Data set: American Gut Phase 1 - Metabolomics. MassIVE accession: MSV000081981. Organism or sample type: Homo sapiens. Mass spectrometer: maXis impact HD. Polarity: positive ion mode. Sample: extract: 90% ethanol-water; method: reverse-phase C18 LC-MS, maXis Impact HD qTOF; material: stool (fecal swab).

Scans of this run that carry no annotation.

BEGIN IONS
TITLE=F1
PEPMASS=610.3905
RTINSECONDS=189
87.0429 3
89.0592 27
133.0850 27
177.1112 12
221.1378 4
591.3582 45
592.3624 11
593.3669 3
608.3859 100
610.3930 7
END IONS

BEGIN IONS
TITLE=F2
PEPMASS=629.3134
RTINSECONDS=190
315.1648 3
315.6600 2
377.1501 2
523.7023 2
526.2870 4
529.4849 3
533.6710 3
603.7153 2
627.3160 24
629.3141 100
END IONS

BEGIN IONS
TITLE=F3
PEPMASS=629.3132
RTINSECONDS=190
311.0760 3
496.4323 2
569.3185 19
570.3211 4
626.0469 2
626.3170 4
627.3215 100
629.3155 53
END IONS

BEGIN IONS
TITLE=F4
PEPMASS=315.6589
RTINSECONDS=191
89.0609 17
133.0878 18
161.0650 27
177.1093 18
189.0438 37
196.0878 23
227.1012 24
233.0750 16
240.1141 40
315.6588 100
END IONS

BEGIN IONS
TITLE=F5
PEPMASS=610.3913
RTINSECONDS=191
89.0588 25
133.0856 30
134.0878 3
177.1109 9
265.1598 4
397.2437 4
591.3596 52
592.3625 14
608.3880 100
610.3885 9
END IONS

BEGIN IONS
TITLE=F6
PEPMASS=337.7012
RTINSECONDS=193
89.0585 100
133.0840 36
144.0771 52
163.0271 31
166.0915 67
177.1077 31
188.1042 40
189.0448 34
233.0702 38
315.1558 57
END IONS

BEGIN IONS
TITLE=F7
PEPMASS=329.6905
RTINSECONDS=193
89.0596 60
133.0851 73
144.0765 100
164.9906 13
166.0923 49
177.1114 18
188.1023 50
210.1189 18
232.1311 19
329.6905 16
END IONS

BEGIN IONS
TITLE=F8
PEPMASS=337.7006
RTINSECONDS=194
89.0599 100
133.0843 47
144.0746 27
166.0900 66
188.1042 60
240.1132 33
277.0927 40
315.1534 77
321.1191 44
329.1873 30
END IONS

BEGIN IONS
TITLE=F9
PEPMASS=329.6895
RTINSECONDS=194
89.0583 100
133.0829 28
144.0745 48
166.0896 40
177.1124 18
188.0681 8
188.1013 13
221.1360 13
232.1274 13
283.1838 7
END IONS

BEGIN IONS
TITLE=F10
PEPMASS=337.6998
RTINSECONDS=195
89.0578 100
133.0896 57
144.0773 60
166.0871 51
188.0947 57
196.0845 87
207.0531 66
254.1510 65
297.0235 54
329.1867 54
END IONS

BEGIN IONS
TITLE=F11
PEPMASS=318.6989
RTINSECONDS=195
80.0540 17
87.0461 11
89.0591 100
102.0482 9
102.0684 30
124.0785 11
133.0871 88
146.0927 22
155.0969 24
177.1108 38
END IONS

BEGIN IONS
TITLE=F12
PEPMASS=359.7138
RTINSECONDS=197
89.0589 100
133.0855 42
144.0781 52
166.0893 56
177.1125 26
188.1029 41
210.1182 33
232.1288 40
351.2053 53
351.7004 30
END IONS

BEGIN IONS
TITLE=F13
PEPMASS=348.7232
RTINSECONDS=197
80.0538 12
89.0586 100
102.0668 15
133.0844 46
155.0960 12
177.1131 33
188.1054 15
221.1367 26
265.1621 12
347.1745 13
END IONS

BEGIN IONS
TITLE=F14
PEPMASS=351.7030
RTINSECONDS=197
89.0586 100
133.0854 72
144.0772 83
145.0730 11
166.0903 78
177.1149 49
188.1063 10
210.1158 16
227.2020 9
232.1306 12
END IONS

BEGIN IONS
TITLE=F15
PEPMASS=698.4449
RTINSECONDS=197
89.0592 23
133.0844 21
134.0910 2
177.1130 11
221.1424 3
679.4098 27
680.4167 8
681.4197 2
696.4386 100
698.4429 8
END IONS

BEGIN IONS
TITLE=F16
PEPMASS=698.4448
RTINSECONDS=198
87.0428 4
89.0595 26
133.0852 19
177.1121 11
679.4091 29
680.4124 7
681.4064 3
696.3578 5
696.4359 100
698.4411 12
END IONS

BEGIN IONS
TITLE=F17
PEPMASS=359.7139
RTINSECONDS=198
89.0583 100
105.0062 14
133.0876 29
144.0744 36
166.0884 33
177.1126 52
188.1034 77
210.1165 32
256.0535 15
351.2051 21
END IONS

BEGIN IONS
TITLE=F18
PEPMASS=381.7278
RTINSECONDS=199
89.0585 80
133.0852 76
144.0773 27
166.0905 69
177.1117 25
188.1031 28
210.1135 30
221.1475 19
362.2197 42
373.2145 100
END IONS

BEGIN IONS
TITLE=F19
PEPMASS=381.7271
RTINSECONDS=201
89.0580 98
133.0855 79
144.0761 53
166.0889 56
177.1115 45
188.1042 100
210.1165 37
232.1310 35
362.2249 25
373.2133 59
END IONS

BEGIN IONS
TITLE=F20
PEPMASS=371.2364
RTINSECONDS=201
89.0594 100
102.0665 16
103.0350 10
124.0807 13
133.0853 67
144.0782 20
155.0981 39
177.1149 25
199.1218 19
362.2231 16
END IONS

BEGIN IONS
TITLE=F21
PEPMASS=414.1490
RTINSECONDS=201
172.0953 14
178.0627 24
221.1067 100
222.1105 21
242.0563 14
247.1215 27
366.1815 28
381.1997 26
392.1933 28
414.1525 85
END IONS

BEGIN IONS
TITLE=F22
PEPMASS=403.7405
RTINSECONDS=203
89.0595 88
133.0853 100
144.0770 55
166.0890 65
177.1124 46
188.1047 47
210.1167 46
221.1380 27
232.1289 43
395.2256 55
END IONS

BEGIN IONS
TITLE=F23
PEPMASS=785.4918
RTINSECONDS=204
89.0579 30
107.0709 9
115.0771 10
133.0852 62
177.1077 20
392.7177 9
753.2964 9
767.4620 30
768.4760 15
785.4968 100
END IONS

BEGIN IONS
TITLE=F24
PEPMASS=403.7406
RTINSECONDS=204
89.0586 100
133.0855 70
144.0777 29
166.0910 68
177.1121 70
188.1034 44
210.1213 28
276.1555 26
384.2339 23
395.2271 72
END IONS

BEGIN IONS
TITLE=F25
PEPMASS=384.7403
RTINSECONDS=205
80.0531 32
87.0419 16
89.0577 96
102.0672 50
124.0798 25
131.0697 16
133.0865 100
146.0936 38
155.0977 34
177.1103 67
END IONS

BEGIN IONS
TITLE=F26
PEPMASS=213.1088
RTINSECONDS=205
81.0678 9
84.9593 10
98.0487 10
134.1054 5
149.9353 6
153.1255 6
156.9743 8
162.0070 11
208.9978 8
213.1094 100
END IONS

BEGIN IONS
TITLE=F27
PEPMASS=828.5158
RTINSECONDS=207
89.0566 10
117.0925 13
133.0846 55
177.1162 14
523.0772 9
548.9799 8
595.7905 9
811.4889 18
813.4810 9
828.5236 100
END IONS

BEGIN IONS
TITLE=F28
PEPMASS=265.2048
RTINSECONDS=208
88.0745 11
198.1503 9
205.1665 5
207.1611 10
214.1704 5
215.1661 7
235.1761 12
244.1793 32
245.1821 6
265.2039 100
END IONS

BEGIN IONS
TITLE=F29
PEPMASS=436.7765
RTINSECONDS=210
80.0591 16
89.0590 100
133.0855 81
155.0998 12
166.0904 25
177.1127 54
188.1021 15
199.1257 17
221.1401 19
428.2605 17
END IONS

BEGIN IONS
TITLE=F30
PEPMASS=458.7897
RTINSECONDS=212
89.0585 100
133.0848 100
155.0983 22
166.0888 25
177.1115 62
188.1037 20
199.1249 18
221.1394 37
243.1534 14
457.2324 23
END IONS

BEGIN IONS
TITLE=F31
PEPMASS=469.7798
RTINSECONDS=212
89.0580 85
133.0849 100
166.0896 34
177.1120 45
188.1019 33
232.1280 42
254.1426 24
276.1526 24
450.2803 39
461.2647 73
END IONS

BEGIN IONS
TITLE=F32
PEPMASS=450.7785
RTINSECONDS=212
80.0545 15
89.0586 82
102.0672 23
124.0796 26
133.0858 100
155.0993 23
177.1118 81
193.0505 13
221.1366 33
265.1663 13
END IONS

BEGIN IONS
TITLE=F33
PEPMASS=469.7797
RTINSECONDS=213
89.0586 100
133.0854 93
144.0770 33
166.0887 47
177.1119 69
188.1030 22
210.1156 23
450.2783 23
461.2646 49
461.7638 37
END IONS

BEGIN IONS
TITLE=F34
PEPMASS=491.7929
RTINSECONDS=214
89.0585 64
133.0859 100
144.0766 19
166.0907 18
177.1131 40
232.1278 24
480.7985 19
481.3031 21
483.2786 39
483.7814 22
END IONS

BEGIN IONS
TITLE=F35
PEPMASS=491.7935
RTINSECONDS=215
89.0588 100
133.0838 63
166.0909 40
177.1116 40
188.1054 37
193.0490 27
210.1168 34
221.1345 33
483.2827 77
483.7770 36
END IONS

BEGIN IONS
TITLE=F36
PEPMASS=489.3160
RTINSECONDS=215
89.0584 100
133.0866 98
144.0754 30
177.1104 79
210.1165 25
221.1381 32
237.0753 22
243.1517 30
480.8045 35
483.2775 59
END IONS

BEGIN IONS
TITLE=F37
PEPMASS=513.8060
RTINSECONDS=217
89.0585 77
133.0854 100
177.1127 60
188.1026 30
210.1182 30
221.1371 31
232.1309 38
505.2925 75
505.7950 60
513.8055 38
END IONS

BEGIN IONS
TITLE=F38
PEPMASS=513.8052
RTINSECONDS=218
80.0535 20
89.0583 99
133.0856 100
166.0883 29
177.1107 64
232.1281 37
254.1466 35
505.2885 56
505.7922 25
513.8060 59
END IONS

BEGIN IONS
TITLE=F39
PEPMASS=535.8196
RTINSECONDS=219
89.0589 100
133.0855 90
177.1119 39
188.1031 24
254.1420 25
524.8318 30
525.3336 31
527.3063 81
527.8066 41
535.8185 52
END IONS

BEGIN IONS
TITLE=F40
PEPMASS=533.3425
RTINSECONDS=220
87.0427 19
89.0585 64
133.0854 100
166.0936 20
177.1109 22
193.0499 57
232.1300 32
237.0736 30
524.8262 23
527.3100 38
END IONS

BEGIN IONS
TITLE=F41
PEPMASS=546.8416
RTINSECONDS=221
89.0583 88
133.0848 100
177.1115 58
188.1028 19
199.1238 18
221.1390 37
243.1496 18
265.1659 14
538.3264 14
545.2871 49
END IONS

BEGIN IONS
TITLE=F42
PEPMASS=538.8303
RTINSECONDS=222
80.0533 17
89.0592 78
117.0892 7
124.0781 8
133.0854 100
155.0994 21
177.1126 87
199.1240 25
221.1387 41
265.1617 8
END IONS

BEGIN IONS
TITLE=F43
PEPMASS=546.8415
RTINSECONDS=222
87.0423 9
89.0589 100
133.0845 64
166.0905 15
177.1106 60
188.1054 11
199.1267 10
221.1402 21
254.1468 9
265.1620 14
END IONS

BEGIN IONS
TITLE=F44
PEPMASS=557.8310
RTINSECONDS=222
89.0589 100
133.0846 100
177.1134 65
221.1383 26
232.1257 24
254.1416 17
546.8411 31
547.3575 17
549.3235 47
549.8225 31
END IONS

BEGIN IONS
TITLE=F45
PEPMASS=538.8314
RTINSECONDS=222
89.0587 87
90.0634 11
133.0855 86
134.0883 10
155.0990 28
177.1119 100
199.1212 14
221.1407 19
243.1566 19
309.1922 11
END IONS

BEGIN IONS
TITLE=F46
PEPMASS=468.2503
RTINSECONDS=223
211.1250 12
269.1260 8
270.1338 14
271.1416 15
285.1574 37
286.1671 10
343.1664 14
344.1727 100
345.1766 30
468.2507 85
END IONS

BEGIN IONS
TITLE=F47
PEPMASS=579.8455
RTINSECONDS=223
89.0591 36
133.0855 44
177.1112 32
193.0500 39
563.2734 24
568.8552 33
569.3596 26
571.3334 52
571.8383 32
579.8480 100
END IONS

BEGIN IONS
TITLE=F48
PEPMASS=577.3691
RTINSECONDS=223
89.0585 47
133.0850 100
144.0754 29
177.1124 28
193.0493 59
237.0762 23
568.8595 44
569.3542 31
571.3329 45
577.3672 24
END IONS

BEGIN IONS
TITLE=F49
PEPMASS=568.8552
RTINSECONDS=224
89.0585 73
117.0929 17
133.0862 100
177.1110 54
188.1018 23
199.1256 36
221.1404 29
243.1503 30
567.3016 37
568.8536 18
END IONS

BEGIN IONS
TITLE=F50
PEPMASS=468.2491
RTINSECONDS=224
211.1234 13
212.1304 6
269.1285 9
270.1365 7
271.1450 8
285.1610 30
343.1639 26
344.1722 83
345.1772 23
468.2495 100
END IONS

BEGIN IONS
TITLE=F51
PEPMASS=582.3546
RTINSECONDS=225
89.0585 71
133.0851 100
155.0974 37
177.1112 73
199.1247 33
221.1375 45
243.1517 25
265.1642 22
579.8472 16
580.3437 17
END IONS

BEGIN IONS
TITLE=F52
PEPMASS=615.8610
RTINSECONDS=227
89.0594 100
133.0855 98
166.0899 19
177.1136 60
188.1051 20
210.1150 14
221.1384 47
243.1494 17
265.1645 19
612.8844 14
END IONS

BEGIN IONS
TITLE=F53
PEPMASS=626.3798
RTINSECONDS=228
89.0590 38
133.0853 53
177.1138 46
221.1401 22
243.1530 13
265.1657 15
623.0318 100
623.8727 25
624.0353 23
624.3743 14
END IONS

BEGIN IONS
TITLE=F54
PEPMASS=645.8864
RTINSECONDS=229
89.0585 44
133.0837 63
177.1114 22
221.1410 23
634.8954 27
637.3728 28
637.8817 30
643.4034 22
643.9140 18
645.8843 100
END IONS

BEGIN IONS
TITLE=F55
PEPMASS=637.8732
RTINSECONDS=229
87.0422 24
89.0600 53
133.0852 100
177.1126 54
188.1015 25
210.1171 25
221.1428 24
254.1396 20
276.1556 17
634.8947 24
END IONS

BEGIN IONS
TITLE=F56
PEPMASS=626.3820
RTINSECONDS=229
89.0590 33
133.0855 36
155.1002 9
177.1122 28
199.1268 8
221.1380 20
243.1524 8
623.0314 100
623.8708 9
624.0347 32
END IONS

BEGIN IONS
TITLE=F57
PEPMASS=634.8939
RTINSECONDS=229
89.0578 56
103.0377 17
133.0856 100
175.0946 15
177.1105 65
221.1378 19
232.1340 15
295.6865 13
309.1944 16
633.3290 29
END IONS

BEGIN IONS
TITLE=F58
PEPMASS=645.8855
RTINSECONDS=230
89.0586 56
133.0856 97
177.1096 31
635.4119 17
637.3745 29
637.8751 15
638.3931 19
643.4153 22
643.9108 22
645.8834 100
END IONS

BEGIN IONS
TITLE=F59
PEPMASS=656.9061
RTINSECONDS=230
89.0587 71
133.0855 100
166.0886 26
177.1116 43
188.1006 16
210.1153 18
221.1352 25
653.8737 17
655.3533 32
656.9067 27
END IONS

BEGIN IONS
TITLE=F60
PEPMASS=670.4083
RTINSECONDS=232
80.0536 25
89.0590 94
124.0808 23
133.0846 100
177.1120 73
199.1295 25
221.1411 37
265.1602 29
667.8929 35
668.8972 26
END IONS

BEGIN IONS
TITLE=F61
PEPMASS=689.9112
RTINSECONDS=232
89.0585 24
133.0835 45
144.0832 18
177.1126 29
232.1294 19
678.9251 31
681.9028 13
687.4366 29
687.9334 28
689.9108 100
END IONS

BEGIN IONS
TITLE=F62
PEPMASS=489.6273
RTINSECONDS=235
89.0585 84
133.0853 100
144.0777 30
146.0929 25
155.0948 19
166.0918 82
177.1122 38
188.1034 20
254.1394 20
414.3404 20
END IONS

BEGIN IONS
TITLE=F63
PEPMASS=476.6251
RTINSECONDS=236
80.0534 10
89.0587 71
102.0666 22
124.0799 22
133.0853 100
146.0927 19
155.0999 26
168.1071 10
177.1116 79
221.1393 16
END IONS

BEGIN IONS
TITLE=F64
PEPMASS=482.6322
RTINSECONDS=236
89.0585 100
102.0666 38
124.0823 20
133.0867 66
144.0755 40
155.0979 37
177.1112 58
188.1013 17
199.1272 20
210.1179 24
END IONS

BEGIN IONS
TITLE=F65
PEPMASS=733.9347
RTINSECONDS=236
89.0579 31
124.0792 25
133.0856 100
155.0998 19
177.1104 35
211.1314 22
243.1326 18
485.2918 18
731.4606 51
731.9536 64
END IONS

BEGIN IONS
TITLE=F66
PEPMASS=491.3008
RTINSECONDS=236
80.0541 18
87.0419 18
89.0588 82
102.0664 31
124.0806 37
133.0855 100
155.0997 24
177.1115 53
199.1253 21
221.1373 15
END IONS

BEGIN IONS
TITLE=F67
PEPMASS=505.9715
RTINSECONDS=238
80.0532 20
87.0423 17
89.0589 91
102.0671 30
124.0810 33
133.0851 100
155.0995 36
177.1122 58
199.1252 22
221.1375 21
END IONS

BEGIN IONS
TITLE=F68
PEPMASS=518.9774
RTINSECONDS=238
89.0585 95
102.0687 38
124.0812 26
133.0853 97
155.0973 61
166.0905 38
177.1117 100
188.1018 32
199.1260 40
210.1176 24
END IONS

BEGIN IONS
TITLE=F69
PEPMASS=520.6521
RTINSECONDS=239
80.0541 16
87.0429 11
89.0586 88
102.0673 35
124.0801 26
133.0854 100
155.0993 38
177.1124 61
199.1242 20
221.1384 28
END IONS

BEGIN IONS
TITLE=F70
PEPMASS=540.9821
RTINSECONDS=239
89.0581 76
102.0671 19
133.0860 100
144.0765 21
166.0885 39
177.1131 74
188.1029 34
221.1404 26
535.3112 24
535.9738 24
END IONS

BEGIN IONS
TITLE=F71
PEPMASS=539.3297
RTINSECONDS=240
80.0536 32
89.0591 73
133.0855 100
144.0769 43
177.1112 27
199.1229 28
210.1175 40
221.1371 31
232.1278 37
243.1481 24
END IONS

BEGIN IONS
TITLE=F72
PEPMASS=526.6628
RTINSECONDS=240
89.0584 63
103.0377 19
124.0829 21
133.0850 100
144.0779 17
155.1018 20
166.0897 22
177.1124 59
221.1384 32
243.1493 22
END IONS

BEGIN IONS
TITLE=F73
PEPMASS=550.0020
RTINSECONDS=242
80.0542 11
89.0581 61
102.0660 16
124.0786 13
133.0848 100
146.0942 25
155.0998 39
177.1130 68
199.1247 32
221.1384 39
END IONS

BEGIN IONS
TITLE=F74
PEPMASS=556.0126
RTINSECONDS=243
80.0540 20
89.0583 39
124.0804 23
133.0851 100
166.0962 17
177.1106 51
190.1169 21
199.1282 38
210.1172 20
265.1641 16
END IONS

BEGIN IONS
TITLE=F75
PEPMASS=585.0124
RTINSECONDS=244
87.0428 21
89.0596 76
133.0852 100
177.1124 36
188.1036 19
199.1252 30
210.1163 22
221.1375 40
232.1280 16
585.0153 15
END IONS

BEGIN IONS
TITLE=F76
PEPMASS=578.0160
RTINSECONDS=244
89.0596 56
124.0808 30
133.0867 100
134.0889 21
144.0787 16
155.1017 50
177.1106 49
199.1251 27
221.1409 29
243.1492 21
END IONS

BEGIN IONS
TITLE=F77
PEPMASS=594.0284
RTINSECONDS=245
89.0591 77
102.0676 36
124.0804 33
133.0855 89
146.0930 36
177.1120 100
199.1268 38
221.1362 29
343.1616 21
591.3112 42
END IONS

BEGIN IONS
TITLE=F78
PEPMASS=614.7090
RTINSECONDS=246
89.0586 95
133.0848 100
144.0757 17
177.1118 74
188.1018 23
199.1255 22
221.1412 17
232.1350 16
265.1676 17
276.1612 21
END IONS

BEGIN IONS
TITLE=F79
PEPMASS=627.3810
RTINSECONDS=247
89.0586 100
131.0722 18
133.0858 60
155.1010 22
168.1031 16
177.1092 42
221.1373 30
254.1366 18
624.0306 63
627.3859 16
END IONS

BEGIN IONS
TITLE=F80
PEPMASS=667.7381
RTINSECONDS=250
87.0451 13
89.0582 78
102.0639 24
133.0845 100
177.1133 27
199.1275 28
221.1405 35
243.1508 23
300.1882 14
323.0892 14
END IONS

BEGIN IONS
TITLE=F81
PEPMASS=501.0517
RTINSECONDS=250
80.0542 24
89.0592 44
102.0672 89
124.0814 33
133.0840 61
146.0944 32
155.1014 24
177.1103 100
199.1318 21
221.1391 52
END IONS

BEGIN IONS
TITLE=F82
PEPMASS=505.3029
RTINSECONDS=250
89.0596 34
102.0678 24
107.0681 16
133.0852 100
144.0733 18
146.0925 26
166.0899 39
177.1111 36
188.1016 16
199.1223 19
END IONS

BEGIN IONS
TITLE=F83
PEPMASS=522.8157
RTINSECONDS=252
89.0595 100
102.0662 22
124.0816 24
133.0841 78
144.0784 33
146.0946 25
155.0996 43
168.1136 16
175.0975 15
177.1129 24
END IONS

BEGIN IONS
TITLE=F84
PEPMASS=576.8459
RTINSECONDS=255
80.0532 15
87.0467 17
89.0575 57
102.0668 41
133.0859 100
146.0976 29
177.1122 33
199.1268 17
265.1430 22
331.1942 17
END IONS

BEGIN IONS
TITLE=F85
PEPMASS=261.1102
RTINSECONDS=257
110.0977 8
133.1028 6
159.0437 9
197.1195 6
214.1142 5
214.2130 21
227.0283 5
244.0502 6
261.1096 100
END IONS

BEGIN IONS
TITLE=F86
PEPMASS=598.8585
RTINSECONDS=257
87.0434 26
89.0581 85
102.0673 29
111.0731 28
124.0838 37
133.0842 100
146.0937 29
155.1001 28
177.1093 52
254.1411 30
END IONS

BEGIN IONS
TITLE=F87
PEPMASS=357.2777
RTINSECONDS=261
105.0723 11
119.0842 12
161.1326 20
163.0355 12
221.1183 11
221.1611 14
266.1833 12
275.2159 12
355.2072 14
357.2757 100
END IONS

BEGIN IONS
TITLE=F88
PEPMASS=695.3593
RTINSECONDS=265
252.1200 17
280.1181 100
313.1721 11
343.1678 11
377.2022 16
405.2002 28
448.2346 9
552.2804 10
622.0305 19
627.3127 9
END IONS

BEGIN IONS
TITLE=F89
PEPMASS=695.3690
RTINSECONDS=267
146.0863 9
208.0953 17
252.1191 11
280.1187 100
281.1205 10
301.1492 9
343.1642 16
405.1981 27
570.2824 13
677.3404 9
END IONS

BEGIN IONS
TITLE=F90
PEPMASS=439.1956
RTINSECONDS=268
109.1089 6
157.0329 5
166.0863 5
208.0563 5
300.1572 6
319.1475 8
365.6660 5
379.1592 6
437.1813 23
439.1965 100
END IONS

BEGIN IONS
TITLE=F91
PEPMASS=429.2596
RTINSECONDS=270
83.0462 3
89.0575 4
109.0725 3
111.0795 4
126.0887 4
167.0269 3
175.1092 5
312.0699 3
427.1964 18
429.2632 100
END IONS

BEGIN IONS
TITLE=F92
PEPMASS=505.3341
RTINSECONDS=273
102.0655 3
153.1014 3
189.0584 3
262.1276 3
276.1501 4
332.2198 3
431.2394 2
434.2347 2
503.3122 3
505.3319 100
END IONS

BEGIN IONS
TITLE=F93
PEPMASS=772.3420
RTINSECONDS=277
193.0484 31
385.0878 100
386.0879 27
429.1176 47
755.3087 39
756.3290 33
768.9839 23
769.4805 41
770.4472 31
772.3355 88
END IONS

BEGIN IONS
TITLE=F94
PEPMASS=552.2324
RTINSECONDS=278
175.0956 18
357.2794 17
395.2263 26
413.2376 69
414.2397 30
431.2398 19
493.1920 37
511.2033 35
513.2106 18
529.2209 100
END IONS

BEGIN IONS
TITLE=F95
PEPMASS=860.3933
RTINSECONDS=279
219.0630 26
357.2756 27
385.0909 90
429.1141 20
467.2346 15
622.0266 16
724.4560 14
843.3531 15
858.1546 14
860.3904 100
END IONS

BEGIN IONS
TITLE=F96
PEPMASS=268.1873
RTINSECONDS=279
149.0937 100
180.1081 61
224.1512 97
229.1602 61
END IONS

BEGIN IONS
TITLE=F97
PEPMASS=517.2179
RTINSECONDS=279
133.0833 6
142.9384 100
175.1014 7
177.1095 10
217.1283 6
265.1322 7
301.0756 6
369.1969 6
436.7111 6
517.2197 28
END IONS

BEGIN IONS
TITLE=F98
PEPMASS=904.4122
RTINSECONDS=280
193.0537 19
237.0782 41
359.0783 19
385.0880 99
386.0974 41
429.1114 25
758.1315 17
887.3986 18
887.4308 17
904.4200 100
END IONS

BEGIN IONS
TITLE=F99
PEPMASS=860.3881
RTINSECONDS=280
89.0638 11
133.0849 12
149.0261 11
357.2734 15
359.0758 20
385.0964 100
386.1006 21
429.1196 21
637.6979 11
696.4179 11
END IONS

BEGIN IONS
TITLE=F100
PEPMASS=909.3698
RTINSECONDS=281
119.0829 8
386.0941 11
423.2015 9
616.8354 8
851.8847 7
886.0710 10
894.0549 8
905.4114 7
905.4481 11
909.3751 100
END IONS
